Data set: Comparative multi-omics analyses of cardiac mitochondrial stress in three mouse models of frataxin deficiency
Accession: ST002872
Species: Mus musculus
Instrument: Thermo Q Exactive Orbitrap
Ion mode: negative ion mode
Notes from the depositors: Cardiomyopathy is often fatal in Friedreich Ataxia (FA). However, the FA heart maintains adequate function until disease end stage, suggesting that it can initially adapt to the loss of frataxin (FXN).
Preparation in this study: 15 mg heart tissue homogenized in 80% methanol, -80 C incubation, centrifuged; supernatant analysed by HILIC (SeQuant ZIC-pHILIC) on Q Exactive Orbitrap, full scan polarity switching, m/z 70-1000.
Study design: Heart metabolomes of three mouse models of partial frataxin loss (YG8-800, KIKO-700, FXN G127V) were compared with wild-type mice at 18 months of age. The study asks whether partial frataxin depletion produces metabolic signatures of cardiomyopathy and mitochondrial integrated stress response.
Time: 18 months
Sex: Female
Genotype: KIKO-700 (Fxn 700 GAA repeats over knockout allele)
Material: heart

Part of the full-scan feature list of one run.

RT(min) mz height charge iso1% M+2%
17.32 119.030 2.0e4 - - -
17.32 181.050 1.7e4 - - -
17.34 125.024 7.4e4 - - -
17.34 151.040 7.3e4 - - -
17.34 135.031 5.5e4 - - -
17.34 167.035 4.7e4 - - -
17.34 364.960 3.8e4 - - -
17.34 177.032 3.1e4 - - -
17.34 205.072 1.4e4 - - -
17.36 134.025 3.8e4 - - -
17.36 111.028 2.1e4 - - -
17.39 204.970 2.5e4 - - -
17.41 116.972 1.2e5 - - -
17.41 137.003 8.1e4 - - -
17.41 213.026 1.8e4 - - -
17.41 114.030 1.6e4 - - -
17.43 109.029 7.1e4 - - -
17.43 108.045 6.4e4 - - -
17.43 177.034 2.6e4 - - -
17.43 89.027 2.6e4 - - -
17.43 177.048 2.5e4 - - -
17.43 123.028 2.4e4 - - -
17.43 132.038 2.2e4 - - -
17.43 258.913 1.4e4 - - -
17.46 152.035 1.1e5 - - -
17.46 118.969 4.7e4 - - -
17.46 161.024 3.7e4 - - -
17.46 154.026 3.5e4 - - -
17.46 123.045 3.0e4 - - -
17.46 142.996 1.9e4 - - -
17.46 119.947 1.7e4 - - -
17.48 260.976 8.7e4 - - -
17.48 305.023 6.1e4 - - -
17.48 387.026 2.8e4 - - -
17.48 328.984 2.5e4 - - -
17.48 76.012 2.4e4 - - -
17.48 286.974 1.5e4 - - -
17.48 469.029 1.3e4 - - -
17.50 127.001 9.1e4 - - -
17.50 282.958 6.7e4 - - -
17.50 446.964 2.0e4 - - -
17.50 463.012 1.5e4 - - -
